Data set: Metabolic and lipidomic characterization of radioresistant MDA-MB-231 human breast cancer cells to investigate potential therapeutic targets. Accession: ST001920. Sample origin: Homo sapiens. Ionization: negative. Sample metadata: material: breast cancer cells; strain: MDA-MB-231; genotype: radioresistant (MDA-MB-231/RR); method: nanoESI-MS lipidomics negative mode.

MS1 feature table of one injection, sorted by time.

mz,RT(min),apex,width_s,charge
766.6,0.76,4.1e3,7,1
831.7,0.76,3.3e3,2,-
599.2,0.76,3.0e3,2,-
1090.1,0.76,2.8e3,4,-
1086.4,0.76,2.8e3,5,1
538.5,0.76,5.4e3,3,-
511.1,0.76,4.8e3,7,-
861.7,0.76,4.4e3,4,-
577.3,0.76,4.0e3,14,-
616.7,0.76,3.9e3,3,-
599.0,0.76,3.3e3,6,-
864.9,0.76,3.1e3,2,-
608.5,0.76,7.1e3,2,-
568.2,0.76,5.5e3,3,-
558.4,0.76,5.0e3,2,-
617.0,0.76,4.4e3,7,-
606.2,0.76,4.2e3,8,-
580.1,0.76,4.1e3,2,-
550.3,0.76,3.8e3,2,-
888.8,0.76,3.3e3,4,-
533.4,0.76,3.3e3,8,-
832.9,0.76,3.3e3,17,-
623.9,0.76,2.8e3,7,-
809.5,0.77,4.9e3,16,-
805.4,0.77,4.7e3,7,-
632.6,0.77,4.4e3,12,-
809.8,0.77,4.1e3,21,-
539.7,0.77,3.6e3,3,-
600.6,0.77,3.2e3,3,-
637.0,0.77,2.8e3,19,-
784.8,0.77,5.4e3,3,-
509.4,0.77,3.7e3,2,-
693.6,0.77,3.2e3,4,-
1088.4,0.77,3.2e3,12,-
1059.7,0.77,2.9e3,7,-
560.6,0.77,6.7e3,5,-
790.4,0.77,6.7e3,7,-
759.7,0.77,5.3e3,2,-
809.5,0.77,4.8e3,7,-
792.4,0.77,3.0e3,3,-
1036.4,0.77,3.0e3,3,-
510.2,0.77,3.0e3,4,-
539.2,0.77,6.6e3,5,-
557.1,0.77,6.5e3,3,-
566.9,0.77,5.3e3,6,-
819.7,0.77,4.5e3,1,-
508.7,0.77,3.8e3,3,-
600.3,0.77,3.7e3,5,-
1060.4,0.77,2.7e3,3,-
1057.6,0.77,2.6e3,3,1
609.3,0.77,7.2e3,2,-
615.8,0.77,6.8e3,2,-
784.3,0.77,5.1e3,18,-
590.2,0.77,4.7e3,11,-
722.6,0.77,3.9e3,5,-
626.2,0.77,3.9e3,7,-
579.2,0.77,3.6e3,5,-
642.1,0.77,3.3e3,7,-
618.1,0.77,3.3e3,7,-
1039.5,0.77,3.1e3,12,-
1086.1,0.77,3.0e3,13,-
805.7,0.78,4.6e3,15,-
630.5,0.78,3.6e3,6,-
642.5,0.78,2.7e3,2,-
587.5,0.78,7.0e3,1,-
718.7,0.78,6.9e3,2,-
595.2,0.78,6.8e3,9,-
540.3,0.78,3.8e3,3,-
581.8,0.78,3.5e3,1,-
1042.4,0.78,3.5e3,5,1
1041.6,0.78,3.3e3,6,-
605.2,0.78,2.9e3,3,-
644.0,0.78,2.6e3,5,-
558.5,0.78,5.6e3,3,-
1037.3,0.78,3.1e3,5,-
887.6,0.78,7.1e3,3,-
748.6,0.78,6.1e3,4,-
633.1,0.78,5.3e3,9,-
631.4,0.78,3.2e3,2,-
599.7,0.78,3.0e3,1,-
1072.7,0.78,2.6e3,1,-
598.1,0.79,3.8e3,9,-
1063.8,0.79,3.1e3,7,-
1090.5,0.79,2.8e3,7,-
719.7,0.79,5.6e3,3,1
833.5,0.79,4.5e3,7,-
883.7,0.79,4.0e3,3,-
511.5,0.79,3.0e3,1,-
1061.9,0.79,2.9e3,10,-
628.4,0.79,2.7e3,2,-
764.8,0.79,2.6e3,2,-
556.8,0.79,5.0e3,6,-
590.2,0.79,4.8e3,8,-
832.9,0.79,3.0e3,2,-
746.8,0.79,2.7e3,2,-
484.3,0.79,2.6e3,3,-
808.4,0.79,6.4e3,7,-
567.4,0.79,3.8e3,2,-
1062.7,0.79,3.7e3,8,-
1069.7,0.79,3.0e3,1,-
632.6,0.79,4.9e3,11,-
1014.6,0.79,3.7e3,4,-
626.3,0.79,3.2e3,7,-
805.2,0.79,3.2e3,3,-
612.6,0.80,5.6e3,3,-
819.5,0.80,4.4e3,4,1
1040.7,0.80,3.9e3,7,-
865.7,0.80,3.1e3,3,-
773.6,0.80,2.9e3,5,-
774.5,0.80,3.8e3,5,-
766.7,0.80,3.6e3,5,-
644.2,0.80,3.1e3,4,-
1088.9,0.80,3.1e3,5,-
1060.8,0.80,2.8e3,12,-
635.0,0.80,2.7e3,2,-
575.5,0.80,2.7e3,3,-
610.6,0.80,6.5e3,1,-
806.5,0.80,5.2e3,5,-
578.6,0.80,5.0e3,1,1
597.3,0.80,4.4e3,11,-
1041.6,0.80,4.3e3,4,-
534.3,0.80,4.2e3,8,-
600.1,0.80,4.2e3,12,-
834.5,0.80,3.4e3,4,-
588.6,0.80,3.2e3,1,-
533.9,0.80,3.0e3,3,-
792.5,0.80,2.9e3,5,-
627.9,0.80,2.6e3,2,-
782.5,0.80,2.6e3,1,-
583.9,0.80,6.2e3,1,-
614.3,0.80,4.1e3,4,-
1040.1,0.80,3.8e3,2,-
634.0,0.80,3.7e3,4,-
512.2,0.80,3.2e3,7,-
595.2,0.81,6.1e3,6,-
509.3,0.81,4.9e3,1,-
599.0,0.81,3.8e3,3,-
757.8,0.81,3.7e3,1,-
1069.6,0.81,2.8e3,7,-
1043.4,0.81,2.8e3,3,-
784.1,0.81,4.8e3,6,-
809.4,0.81,4.8e3,2,-
597.2,0.81,4.7e3,6,-
592.1,0.81,4.6e3,4,-
831.4,0.81,4.5e3,3,1
551.2,0.81,4.0e3,7,-
888.6,0.81,3.5e3,6,-
777.5,0.81,3.0e3,5,-
751.6,0.81,2.9e3,6,-
596.3,0.81,7.2e3,5,-
568.2,0.81,6.3e3,4,-
559.9,0.81,6.0e3,3,-
1038.4,0.81,4.3e3,7,-
719.6,0.81,4.1e3,3,-
773.6,0.81,4.0e3,5,-
804.9,0.81,3.0e3,4,-
693.5,0.81,2.7e3,7,-
838.5,0.81,2.6e3,4,-
607.9,0.81,6.6e3,8,-
611.4,0.81,6.4e3,6,-
561.6,0.81,5.6e3,3,-
606.3,0.81,4.8e3,5,-
556.6,0.81,4.1e3,3,-
1087.4,0.81,3.0e3,7,-
602.0,0.81,2.7e3,4,-
865.5,0.81,2.6e3,4,1
790.4,0.82,5.7e3,13,-
749.7,0.82,4.3e3,6,-
552.2,0.82,3.9e3,8,-
1065.7,0.82,3.5e3,4,-
511.5,0.82,3.2e3,1,-
762.7,0.82,3.2e3,4,-
604.8,0.82,3.0e3,8,-
658.1,0.82,2.9e3,1,-
821.6,0.82,2.7e3,1,-
1059.3,0.82,2.6e3,2,-
863.7,0.82,5.8e3,7,-
538.2,0.82,5.8e3,13,-
567.9,0.82,4.9e3,2,-
631.0,0.82,4.7e3,5,-
833.8,0.82,4.1e3,15,-
591.0,0.82,3.8e3,9,-
744.7,0.82,3.6e3,5,-
569.3,0.82,3.2e3,5,-
862.7,0.82,2.7e3,12,-
775.6,0.82,3.8e3,8,-
1067.4,0.82,3.8e3,16,-
784.8,0.82,3.8e3,2,-
640.0,0.82,3.7e3,8,-
632.5,0.82,3.5e3,2,-
1088.8,0.82,3.2e3,13,-
510.2,0.82,3.1e3,10,-
579.7,0.82,2.8e3,3,-
774.0,0.82,2.8e3,6,-
633.5,0.82,2.7e3,4,-
534.4,0.82,5.6e3,4,-
558.1,0.82,5.0e3,7,-
745.6,0.82,3.0e3,6,-
575.9,0.82,5.3e3,2,-
775.6,0.82,4.0e3,6,-
550.0,0.82,3.2e3,1,-
600.7,0.82,3.1e3,13,-
1064.9,0.82,3.1e3,4,-
804.5,0.82,3.0e3,6,-
1061.4,0.82,2.9e3,9,-
605.1,0.82,2.9e3,4,-
844.5,0.82,2.8e3,4,1
628.2,0.82,2.7e3,5,-
626.2,0.82,2.6e3,6,-
612.0,0.83,7.1e3,9,-
807.2,0.83,6.5e3,6,-
509.2,0.83,6.1e3,13,-
550.3,0.83,4.4e3,3,-
1066.7,0.83,4.0e3,7,-
864.6,0.83,3.6e3,4,-
624.3,0.83,3.5e3,7,-
1039.6,0.83,3.0e3,21,-
1070.8,0.83,2.9e3,2,-
549.5,0.83,2.7e3,4,-
837.5,0.83,2.7e3,2,-
633.1,0.83,4.5e3,5,-
750.6,0.83,4.4e3,6,-
861.6,0.83,3.7e3,3,-
642.0,0.83,3.4e3,5,-
533.0,0.83,3.0e3,9,-
1036.9,0.83,2.9e3,12,-
1087.0,0.83,2.7e3,12,-
561.7,0.83,6.5e3,2,-
808.2,0.83,6.5e3,8,1
511.1,0.83,5.2e3,10,-
537.9,0.83,4.5e3,4,-
577.1,0.83,3.7e3,8,-
742.6,0.83,3.6e3,4,-
834.7,0.83,3.4e3,3,-
635.0,0.83,3.3e3,9,-
599.2,0.83,3.1e3,3,-
636.0,0.83,2.7e3,4,-
1043.3,0.83,2.7e3,6,-
887.6,0.83,6.0e3,2,1
758.2,0.83,5.1e3,9,1
719.6,0.83,4.7e3,3,1
508.6,0.83,3.2e3,2,-
638.1,0.83,2.8e3,10,-
764.6,0.83,2.8e3,4,-
716.6,0.83,2.7e3,4,1
816.4,0.83,2.7e3,8,-
789.4,0.83,7.3e3,10,-
718.6,0.83,6.1e3,5,-
718.8,0.83,5.7e3,3,-
721.6,0.83,4.5e3,7,-
1067.5,0.83,3.9e3,14,-
552.4,0.83,3.4e3,2,-
746.5,0.83,3.0e3,4,-
616.0,0.84,7.3e3,10,1
886.7,0.84,6.2e3,5,-
576.0,0.84,4.4e3,4,-
834.5,0.84,3.7e3,5,-
1040.2,0.84,3.4e3,3,1
1070.4,0.84,2.7e3,4,-
835.1,0.84,2.7e3,2,-
560.2,0.84,5.9e3,11,-
809.7,0.84,5.2e3,7,-
1064.5,0.84,3.6e3,4,-
748.6,0.84,7.3e3,3,-
540.1,0.84,4.3e3,6,-
836.6,0.84,4.0e3,3,-
1012.7,0.84,3.9e3,2,1
1060.7,0.84,3.5e3,7,-
1012.5,0.84,2.7e3,3,1
790.6,0.84,5.8e3,4,-
606.5,0.84,5.6e3,3,-
611.7,0.84,5.0e3,3,-
593.4,0.84,4.2e3,5,-
762.3,0.84,4.0e3,13,-
832.0,0.84,4.0e3,20,-
1042.5,0.84,3.4e3,11,-
1066.5,0.84,3.3e3,6,-
630.4,0.84,3.2e3,6,-
590.8,0.84,3.0e3,1,-
746.6,0.84,2.9e3,7,-
807.3,0.84,6.8e3,7,-
805.6,0.84,4.7e3,6,-
806.3,0.84,4.2e3,2,-
784.5,0.84,3.7e3,3,-
1056.4,0.84,3.6e3,2,1
618.1,0.84,3.6e3,8,-
553.1,0.85,2.9e3,13,-
911.6,0.85,2.9e3,4,-
723.6,0.85,2.7e3,1,-
778.5,0.85,2.6e3,9,-
578.3,0.85,6.4e3,4,-
762.5,0.85,5.0e3,6,-
863.7,0.85,5.0e3,3,-
550.0,0.85,4.5e3,5,-
510.2,0.85,3.4e3,9,-
623.4,0.85,3.2e3,7,-
1013.3,0.85,3.2e3,3,-
637.2,0.85,3.1e3,3,-
838.6,0.85,3.0e3,7,-
626.4,0.85,2.8e3,3,-
607.1,0.85,7.3e3,17,-
887.7,0.85,6.0e3,2,-
567.2,0.85,5.4e3,1,-
819.5,0.85,4.4e3,6,-
719.6,0.85,4.3e3,2,-
1068.3,0.85,4.3e3,5,-
750.7,0.85,3.9e3,5,-
1031.7,0.85,3.0e3,2,-
835.6,0.85,5.4e3,3,-
722.6,0.85,5.0e3,5,-
790.1,0.85,3.6e3,5,-
598.2,0.85,3.6e3,8,-
534.0,0.85,3.4e3,1,-
819.7,0.85,3.2e3,3,-
569.1,0.85,3.1e3,8,-
583.8,0.86,6.5e3,5,-
557.1,0.86,6.0e3,8,-
757.8,0.86,5.2e3,4,-
590.5,0.86,4.1e3,2,-
833.1,0.86,3.4e3,4,-
1061.6,0.86,3.2e3,4,-
844.5,0.86,2.8e3,7,1
767.4,0.86,2.6e3,3,-
539.0,0.86,6.9e3,12,-
591.9,0.86,5.1e3,7,-
792.5,0.86,3.1e3,7,-
512.1,0.86,3.1e3,6,-
1089.5,0.86,2.8e3,2,-
607.4,0.86,4.9e3,2,-
511.3,0.86,3.8e3,2,-
590.2,0.86,4.6e3,6,-
1038.4,0.86,3.3e3,10,-
806.1,0.86,2.9e3,3,-
611.4,0.87,5.7e3,5,-
748.8,0.87,5.4e3,2,1
1040.5,0.87,4.0e3,3,-
600.1,0.87,3.6e3,1,-
615.1,0.87,3.6e3,9,-
617.1,0.87,3.5e3,8,-
550.5,0.87,3.4e3,4,-
1068.8,0.87,3.1e3,11,1
626.4,0.87,2.9e3,3,-
810.1,0.87,4.3e3,12,-
549.7,0.87,3.6e3,8,-
775.7,0.87,3.4e3,3,-
831.5,0.87,3.3e3,2,-
1063.1,0.87,3.2e3,15,-
835.2,0.87,2.6e3,2,-
538.1,0.87,5.9e3,11,-
818.5,0.87,4.9e3,7,-
510.5,0.87,4.0e3,8,-
628.3,0.87,2.8e3,10,-
612.2,0.87,4.8e3,1,-
631.3,0.87,3.3e3,2,-
608.1,0.87,7.0e3,12,-
632.2,0.87,5.2e3,6,-
1060.9,0.87,3.2e3,1,1
865.6,0.87,2.6e3,2,-
596.3,0.88,6.7e3,5,-
560.0,0.88,6.1e3,10,-
511.3,0.88,4.7e3,2,-
640.0,0.88,4.4e3,4,-
567.8,0.88,3.9e3,2,-
632.7,0.88,3.4e3,2,-
832.4,0.88,3.3e3,2,-
1088.5,0.88,3.2e3,1,-
642.2,0.88,3.1e3,6,-
889.7,0.88,2.6e3,6,-
746.6,0.88,2.6e3,8,-
748.6,0.88,6.6e3,4,-
578.1,0.88,6.0e3,9,-
534.4,0.88,4.8e3,2,-
718.6,0.88,4.7e3,3,-
589.1,0.88,4.6e3,5,-
551.2,0.88,4.4e3,6,-
759.2,0.88,4.0e3,3,-
773.5,0.88,2.8e3,2,-
596.2,0.88,6.0e3,7,-
776.7,0.88,3.7e3,9,-
631.7,0.88,3.0e3,10,-
599.6,0.88,2.6e3,4,-
560.1,0.88,6.1e3,13,-
614.3,0.88,5.1e3,5,-
633.0,0.88,4.3e3,4,-
549.0,0.88,3.6e3,7,-
721.5,0.88,3.3e3,7,-
1068.0,0.89,3.4e3,20,-
589.3,0.89,3.3e3,3,-
1085.5,0.89,2.6e3,2,1
567.2,0.89,6.7e3,4,-
559.7,0.89,4.9e3,6,-
576.5,0.89,3.0e3,3,-
1041.9,0.89,3.0e3,7,-
760.8,0.89,5.9e3,3,-
509.1,0.89,5.7e3,8,-
510.4,0.89,3.6e3,3,-
536.1,0.89,6.8e3,2,-
834.8,0.89,3.3e3,1,-
642.1,0.89,3.1e3,2,-
606.6,0.89,5.9e3,6,-
